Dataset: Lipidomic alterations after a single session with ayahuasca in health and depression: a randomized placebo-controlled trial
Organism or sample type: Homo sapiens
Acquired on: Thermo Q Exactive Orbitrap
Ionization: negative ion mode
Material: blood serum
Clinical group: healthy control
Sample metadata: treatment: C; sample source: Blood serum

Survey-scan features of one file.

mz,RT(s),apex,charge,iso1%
365.137,806,2.2e5,-,-
516.952,806,1.7e5,-,-
352.918,806,1.6e5,-,-
395.982,806,1.4e5,-,-
754.937,806,3.7e5,-,-
206.980,806,3.4e5,-,-
542.992,806,3.2e5,-,-
189.007,806,3.2e5,-,-
518.966,806,3.2e5,-,-
427.002,806,3.2e5,-,-
336.967,806,3.1e5,-,-
157.036,806,2.8e5,-,-
738.960,806,2.6e5,-,-
285.994,806,2.3e5,-,-
750.909,806,2.0e5,-,-
327.181,806,1.9e5,-,-
416.974,807,3.4e5,-,-
552.971,807,3.3e5,-,-
255.949,807,2.8e5,-,-
584.991,807,2.4e5,-,-
371.171,807,2.4e5,-,-
764.975,807,2.2e5,-,-
194.928,807,2.2e5,-,-
583.029,807,2.0e5,-,-
359.208,807,1.9e5,-,-
605.024,808,4.0e5,-,-
590.940,808,3.7e5,-,-
830.922,808,3.2e5,-,-
618.977,808,3.1e5,-,-
610.995,808,2.9e5,-,-
912.924,808,2.9e5,-,-
361.990,808,2.7e5,-,-
860.993,808,2.2e5,-,-
241.056,808,2.1e5,-,-
508.937,808,1.7e5,-,-
814.944,809,3.6e5,-,-
748.918,809,3.2e5,-,-
470.280,809,2.9e5,-,-
189.980,809,2.8e5,-,-
425.040,809,2.7e5,-,-
409.164,809,2.0e5,-,-
488.936,809,1.7e5,-,-
503.025,809,1.7e5,-,-
264.161,809,1.5e5,-,-
174.992,809,3.5e5,-,-
421.051,809,2.3e5,-,-
382.982,809,2.1e5,-,-
215.165,809,1.4e5,-,-
180.067,809,1.4e5,-,-
536.974,810,3.2e5,-,-
502.988,810,2.5e5,-,-
535.956,810,2.3e5,-,-
502.028,810,2.2e5,-,-
188.972,810,2.2e5,-,-
375.202,810,2.1e5,-,-
779.993,810,2.0e5,-,-
683.008,810,1.5e5,-,-
289.130,810,1.3e5,-,-
363.008,811,2.9e5,-,-
301.002,811,2.7e5,-,-
700.981,811,2.5e5,-,-
353.137,811,2.4e5,-,-
201.035,811,2.3e5,-,-
285.033,811,1.9e5,-,-
150.989,811,9.8e4,-,-
219.999,811,2.9e5,-,-
393.169,811,2.0e5,-,-
216.986,812,2.8e5,-,-
543.284,812,2.0e5,-,-
425.195,812,1.5e5,-,-
122.033,812,1.5e5,-,-
429.213,812,1.4e5,-,-
141.011,813,2.8e5,-,-
362.016,813,1.9e5,-,-
317.197,813,1.6e5,-,-
315.181,813,1.2e5,-,-
423.180,814,3.1e5,-,-
415.234,814,2.8e5,-,-
536.271,814,2.5e5,-,-
429.250,814,2.3e5,-,-
552.266,814,2.2e5,-,-
125.900,814,2.1e5,-,-
496.240,814,2.1e5,-,-
452.214,814,2.1e5,-,-
494.224,814,1.9e5,-,-
508.240,814,1.6e5,-,-
413.195,814,1.4e5,-,-
451.211,814,3.1e5,-,-
519.280,814,2.7e5,-,-
389.182,814,2.5e5,-,-
438.198,814,2.4e5,-,-
185.028,814,2.4e5,-,-
478.229,814,2.3e5,-,-
313.165,814,2.3e5,-,-
391.198,814,2.1e5,-,-
525.247,814,1.9e5,-,-
450.198,814,1.9e5,-,-
467.205,814,1.9e5,-,-
407.184,814,1.8e5,-,-
389.219,814,1.8e5,-,-
